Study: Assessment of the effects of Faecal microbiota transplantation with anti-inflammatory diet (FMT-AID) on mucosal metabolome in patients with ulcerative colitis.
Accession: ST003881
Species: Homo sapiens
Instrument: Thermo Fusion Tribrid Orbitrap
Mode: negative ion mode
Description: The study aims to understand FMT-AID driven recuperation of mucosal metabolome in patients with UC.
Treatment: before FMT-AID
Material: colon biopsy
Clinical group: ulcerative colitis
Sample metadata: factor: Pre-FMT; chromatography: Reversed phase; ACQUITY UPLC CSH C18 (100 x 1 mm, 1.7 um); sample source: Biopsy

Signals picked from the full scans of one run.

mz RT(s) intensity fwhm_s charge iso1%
102.938 557 8.4e3 23 - -
184.061 557 7.3e3 18 - -
286.203 559 7.4e4 7 - -
294.184 559 6.3e4 7 - -
393.228 559 4.1e4 16 - -
451.232 559 3.4e4 11 - -
279.160 559 2.9e4 5 - -
209.155 559 2.4e4 7 - -
429.250 559 2.0e4 11 - -
188.952 559 1.8e4 11 - -
274.149 559 1.6e4 9 - -
345.229 559 1.0e4 9 - -
177.092 561 4.9e4 9 - -
189.128 561 3.5e4 11 - -
239.093 561 2.6e4 7 - -
255.160 561 1.3e4 7 - -
389.192 562 9.8e4 7 - -
487.193 562 8.6e4 7 - -
269.140 562 5.9e4 9 - -
464.315 562 5.3e4 43 - -
233.118 562 4.5e4 11 - -
473.239 562 4.2e4 7 - -
426.226 562 4.1e4 66 - -
409.177 562 3.9e4 7 - -
293.180 562 3.8e4 30 - -
209.082 562 3.3e4 9 - -
327.218 562 2.8e4 11 - -
238.072 562 2.6e4 12 - -
397.221 562 2.2e4 9 - -
618.378 562 1.7e4 11 - -
162.982 562 1.3e4 270 - -
291.164 562 1.1e4 25 - -
330.175 564 3.9e4 7 - -
335.223 564 3.1e4 7 - -
411.239 564 2.9e4 18 - -
421.221 566 7.6e4 7 - -
91.006 566 3.5e4 9 - -
195.103 566 2.4e4 9 - -
267.160 566 2.1e4 12 - -
239.060 566 1.5e4 18 - -
375.218 566 1.1e4 11 - -
227.048 568 1.0e5 9 - -
785.475 568 1.0e5 7 1 51
229.045 568 3.4e4 7 - -
223.134 568 3.0e4 16 - -
105.062 568 2.7e4 7 - -
341.161 568 1.2e4 7 - -
187.134 570 9.0e4 7 - -
464.277 570 8.4e4 9 1 23
191.108 570 7.6e4 9 - -
394.296 570 7.1e4 7 - -
686.421 570 5.0e4 9 1 49
280.062 570 4.1e4 7 - -
309.175 570 3.1e4 37 - -
672.405 570 2.9e4 9 1 36
714.453 570 2.5e4 9 - -
462.261 570 1.3e4 7 - -
538.293 570 1.1e4 7 - -
330.899 570 9.5e3 12 - -
320.887 570 8.5e3 7 - -
640.400 571 7.0e4 9 1 42
509.299 571 4.6e4 11 - -
700.437 571 3.7e4 9 1 47
215.165 571 2.1e4 9 - -
439.247 571 1.2e4 7 - -
183.103 571 9.9e3 14 - -
315.181 573 4.8e4 11 - -
377.158 575 8.0e4 7 - -
227.129 575 7.3e4 12 - -
355.176 575 6.7e4 7 - -
255.080 575 4.7e4 7 - -
436.283 575 1.9e4 64 - -
465.318 575 1.3e4 43 - -
299.187 575 1.3e4 11 - -
210.077 577 6.3e4 9 - -
337.166 577 3.3e4 12 - -
353.200 577 2.5e4 11 - -
447.166 577 2.3e4 7 - -
287.187 577 1.3e4 11 - -
178.977 577 8.0e3 14 - -
244.138 578 7.7e4 9 - -
169.123 578 7.6e4 7 - -
399.201 578 6.7e4 5 - -
280.083 578 5.6e4 7 - -
346.296 578 5.1e4 7 - -
355.249 578 4.6e4 23 - -
172.958 578 2.5e4 21 - -
218.963 578 2.3e4 12 - -
365.210 578 2.0e4 9 - -
367.159 578 1.6e4 117 - -
339.182 578 1.5e4 11 - -
148.939 578 1.1e4 25 - -
546.282 578 1.1e4 23 - -
395.222 580 1.0e5 7 - -
215.129 580 6.5e4 9 - -
325.201 580 6.4e4 7 - -
325.166 580 5.8e4 7 - -
297.171 580 5.6e4 7 - -
481.299 580 4.1e4 9 - -
266.147 580 3.4e4 7 - -
327.219 580 3.3e4 18 - -
325.148 580 2.5e4 52 - -
447.236 582 6.1e4 9 - -
411.276 582 4.0e4 12 - -
207.012 582 2.4e4 139 - -
307.155 582 2.1e4 18 - -
91.055 582 9.7e3 14 - -
101.941 582 8.5e3 17 - -
397.187 584 1.0e5 7 - -
227.165 584 9.6e4 9 - -
636.350 584 8.7e4 23 1 33
173.538 584 5.7e4 25 - -
357.265 584 3.8e4 16 - -
229.181 584 2.8e4 7 - -
295.156 584 2.8e4 9 - -
247.170 584 2.2e4 14 - -
704.337 584 1.7e4 12 - -
530.325 584 1.4e4 16 - -
329.197 584 1.3e4 12 - -
560.330 584 1.2e4 14 - -
426.306 586 1.8e4 7 - -
457.191 586 1.3e4 14 - -
475.164 586 1.2e4 7 - -
305.176 586 1.2e4 16 - -
559.337 586 1.2e4 11 - -
193.100 587 2.2e4 34 - -
201.113 587 1.2e4 27 - -
257.140 587 1.1e4 27 - -
640.293 587 8.9e3 9 - -
535.266 589 6.9e4 7 - -
213.150 589 5.4e4 9 - -
351.181 589 2.6e4 11 - -
654.308 589 1.3e4 18 - -
197.118 589 1.2e4 9 - -
267.124 591 5.6e4 5 - -
558.333 591 3.5e4 23 - -
381.265 593 8.2e4 21 - -
359.223 593 6.1e4 14 1 26
311.186 593 4.6e4 11 - -
222.077 593 4.2e4 7 - -
283.243 593 4.0e4 18 - -
249.113 593 3.1e4 11 - -
506.325 593 2.4e4 25 - -
363.210 593 2.3e4 16 - -
366.265 593 1.4e4 7 - -
381.192 593 1.3e4 11 - -
508.340 593 1.2e4 20 - -
341.161 593 1.1e4 12 - -
301.202 593 1.1e4 9 - -
281.176 593 9.4e3 7 - -
257.176 594 8.0e4 9 - -
241.145 594 6.0e4 11 - -
451.164 594 4.3e4 28 1 26
469.365 594 3.3e4 7 - -
374.328 594 2.9e4 7 - -
631.474 594 1.8e4 12 1 49
448.156 594 1.4e4 20 - -
449.164 594 1.4e4 20 - -
480.185 594 1.1e4 12 - -
518.287 594 9.2e3 12 - -
480.289 596 6.2e4 14 - -
483.318 596 4.4e4 18 - -
427.158 596 2.6e4 18 - -
391.270 596 2.4e4 7 - -
403.210 596 2.2e4 12 - -
610.268 596 1.6e4 21 - -
295.138 596 1.1e4 9 - -
269.176 596 1.0e4 14 - -
399.221 596 9.7e3 20 - -
420.260 596 8.0e3 12 - -
433.191 598 7.2e4 25 1 25
243.197 598 6.2e4 9 - -
201.150 598 5.6e4 9 - -
303.243 598 3.8e4 16 1 27
961.628 598 3.6e4 14 1 50
343.213 598 3.4e4 11 - -
287.223 598 2.9e4 34 - -
300.255 598 1.7e4 9 - -
376.985 598 1.7e4 9 - -
183.030 598 1.1e4 135 - -
538.268 598 1.1e4 9 - -
418.182 598 1.1e4 9 - -
281.143 598 1.1e4 50 - -
480.330 600 4.4e4 21 1 34
432.161 600 1.9e4 28 - -
120.077 600 1.5e4 18 - -
75.808 600 1.2e4 14 - -
328.764 602 1.0e5 7 - -
330.762 602 1.0e5 7 - -
215.165 602 8.3e4 9 - -
690.396 602 5.7e4 16 1 52
580.235 602 4.9e4 20 1 35
309.207 602 4.9e4 11 - -
349.238 602 4.7e4 23 1 25
339.210 602 4.3e4 16 1 21
422.133 602 2.0e4 16 - -
401.164 602 1.3e4 12 - -
130.929 602 1.3e4 37 - -
417.214 602 1.3e4 20 - -
691.425 602 1.0e4 12 - -
337.239 603 7.4e4 11 - -
383.176 603 7.0e4 11 - -
277.181 603 6.8e4 11 - -
607.474 603 5.5e4 16 1 45
264.088 603 5.3e4 7 - -
380.281 603 4.2e4 7 - -
173.539 603 3.6e4 18 - -
480.424 603 3.2e4 18 1 29
303.290 603 3.2e4 18 - -
616.285 603 2.6e4 27 - -
303.221 603 2.3e4 18 - -
325.203 603 2.3e4 7 - -
299.142 603 1.4e4 101 - -
666.060 603 9.5e3 18 - -
283.264 603 8.7e3 11 - -
363.254 605 9.2e4 7 - -
275.165 605 8.4e4 7 - -
347.184 605 7.4e4 7 - -
313.238 605 6.8e4 23 1 21
490.166 605 6.1e4 21 1 28
491.276 605 5.8e4 7 - -
385.173 605 4.1e4 11 - -
253.083 605 2.9e4 9 - -
341.233 605 2.2e4 23 - -
439.208 605 2.2e4 21 - -
384.255 605 1.2e4 50 - -
501.178 605 1.1e4 20 - -
100.935 605 1.0e4 16 - -
130.960 605 9.4e3 14 - -
336.160 605 9.0e3 12 - -
100.945 605 8.9e3 21 - -
115.934 605 8.2e3 18 - -
271.192 607 7.8e4 7 - -
367.192 607 5.3e4 9 - -
283.192 607 2.1e4 21 - -
187.134 607 1.7e4 16 - -
339.174 607 8.7e3 28 - -
247.170 609 6.2e4 7 - -
347.200 609 4.4e4 12 - -
239.068 609 2.7e4 9 - -
666.396 609 2.2e4 9 - -
325.238 609 2.0e4 18 - -
289.148 609 1.4e4 169 - -
112.023 609 1.0e4 28 - -
407.280 610 1.0e5 7 - -
645.340 610 8.1e4 7 1 38
389.237 610 6.3e4 12 1 25
257.212 610 4.4e4 11 - -
580.495 610 2.5e4 23 - -
255.197 610 2.0e4 16 - -
424.156 610 1.3e4 7 - -
600.504 610 1.1e4 18 - -
265.141 610 1.0e4 14 - -
100.926 610 1.0e4 28 - -
114.056 610 8.5e3 44 - -
315.197 612 1.0e5 7 - -
402.359 612 5.9e4 7 - -
328.162 612 4.6e4 64 2 41
466.167 612 3.4e4 12 - -
470.349 612 3.1e4 7 - -
377.210 612 2.5e4 11 - -
621.306 612 1.5e4 89 - -
534.357 612 1.4e4 32 - -
145.931 612 1.3e4 30 - -
267.155 612 1.1e4 28 - -
431.221 612 1.0e4 7 - -
242.176 612 1.0e4 73 - -
410.270 612 1.0e4 36 - -
299.223 612 9.9e3 23 - -
572.482 614 4.6e4 25 1 43
668.457 614 3.9e4 23 - -
371.200 614 3.4e4 9 - -
427.164 614 3.1e4 12 - -
452.315 614 2.2e4 11 - -
283.137 614 1.7e4 139 - -
455.248 614 1.2e4 64 - -
429.159 614 1.2e4 7 - -
572.292 614 1.0e4 20 - -
467.349 616 8.7e4 7 - -
363.254 616 8.5e4 9 1 23
229.181 616 2.7e4 14 - -
599.501 616 2.5e4 32 - -
369.228 616 2.0e4 11 - -
207.103 616 1.8e4 14 - -
408.161 616 1.6e4 11 - -
662.366 616 1.1e4 11 - -
556.495 616 9.7e3 12 - -
140.035 616 9.4e3 12 - -
477.250 618 5.8e4 9 - -
311.179 618 1.6e4 27 - -
894.549 618 1.5e4 34 - -
356.979 618 1.4e4 12 - -
325.196 618 1.4e4 28 - -
872.565 618 1.2e4 28 - -
127.015 618 1.1e4 30 - -
249.113 618 1.0e4 28 - -
305.212 619 9.3e4 9 - -
241.181 619 8.6e4 9 - -
285.207 619 7.1e4 9 - -
383.223 619 5.8e4 9 - -
165.041 619 3.8e4 5 - -
171.103 619 2.1e4 109 - -
178.977 619 1.2e4 11 - -
321.211 619 9.5e3 32 - -
159.103 619 7.4e3 14 - -
520.377 621 5.1e4 36 - -
828.569 621 4.6e4 39 - -
327.164 621 3.3e4 155 - -
173.926 621 3.1e4 28 - -
476.315 621 2.2e4 12 - -
417.286 621 1.6e4 7 - -
342.199 621 1.6e4 126 - -
669.459 621 1.6e4 39 - -
226.966 621 1.3e4 32 - -
379.269 621 1.2e4 68 - -
870.549 621 1.2e4 14 - -
885.551 621 1.1e4 39 - -
626.537 621 1.1e4 7 - -
481.257 621 1.1e4 9 - -
164.927 621 1.1e4 36 - -
416.229 621 1.1e4 14 - -
304.914 621 1.1e4 27 - -
291.160 623 7.8e4 11 1 20
644.394 623 2.7e4 11 - -
129.936 623 2.2e4 27 - -
276.172 623 1.8e4 123 - -
339.254 623 1.7e4 25 - -
305.189 623 1.5e4 11 - -
574.313 623 1.3e4 11 - -
178.949 623 1.1e4 45 - -
148.939 623 1.1e4 25 - -
123.009 623 9.9e3 32 - -
184.916 623 9.7e3 9 - -
297.163 623 9.5e3 41 - -
473.333 625 5.2e4 7 - -
408.312 625 3.8e4 7 - -
331.205 625 3.5e4 11 - -
339.215 625 2.0e4 7 - -
267.152 625 1.5e4 128 - -
376.156 626 6.3e4 7 - -
287.223 626 1.7e4 7 - -
267.197 628 3.1e4 27 - -
856.741 628 1.8e4 7 - -
355.205 630 9.6e4 7 - -
90.994 630 3.7e4 50 - -
357.202 630 3.6e4 7 - -
419.153 630 3.1e4 7 - -
449.186 630 2.7e4 7 - -
378.242 630 2.5e4 12 - -
455.203 630 2.4e4 7 - -
79.807 630 1.9e4 7 - -
286.185 630 1.3e4 9 - -
112.988 630 7.6e3 18 - -
655.360 632 9.4e4 5 - -
743.413 632 8.0e4 9 1 43
243.197 632 7.4e4 9 - -
311.223 632 5.7e4 9 - -
319.289 632 3.4e4 9 - -
411.216 632 2.2e4 7 - -
91.013 634 3.3e4 23 - -
424.247 634 3.1e4 11 - -
283.228 634 2.7e4 12 - -
299.223 634 2.1e4 11 - -
475.266 634 1.2e4 11 - -
416.229 634 1.1e4 18 - -
112.023 634 8.6e3 23 - -
305.176 635 8.7e4 14 1 24
358.145 635 4.0e4 7 - -
353.216 635 3.5e4 46 - -
315.197 635 3.1e4 7 - -
494.326 635 3.0e4 14 - -
429.174 635 2.5e4 11 - -
477.179 635 1.9e4 9 - -
800.546 635 1.7e4 34 - -
311.158 635 1.5e4 27 - -
521.381 635 1.4e4 32 - -
311.160 635 1.2e4 11 - -
325.175 635 1.2e4 18 - -
130.929 635 1.1e4 9 - -
852.578 635 1.0e4 32 - -
354.204 635 9.5e3 39 - -
573.485 635 8.4e3 16 - -
437.291 637 8.1e4 9 1 26
285.244 637 6.2e4 12 - -
554.479 637 4.0e4 44 - -
377.273 637 3.9e4 76 - -
562.315 637 2.8e4 11 - -
749.582 637 2.2e4 27 1 50
503.265 637 1.8e4 21 - -
459.216 637 1.6e4 78 - -
481.333 637 1.6e4 7 - -
566.347 637 1.6e4 34 - -
829.579 637 1.2e4 36 - -
851.565 637 1.2e4 34 - -
855.596 637 1.1e4 23 - -
572.292 637 9.4e3 12 - -
142.929 637 9.1e3 32 - -
550.315 637 8.8e3 12 - -
360.161 639 7.3e4 7 - -
389.231 639 5.4e4 7 - -
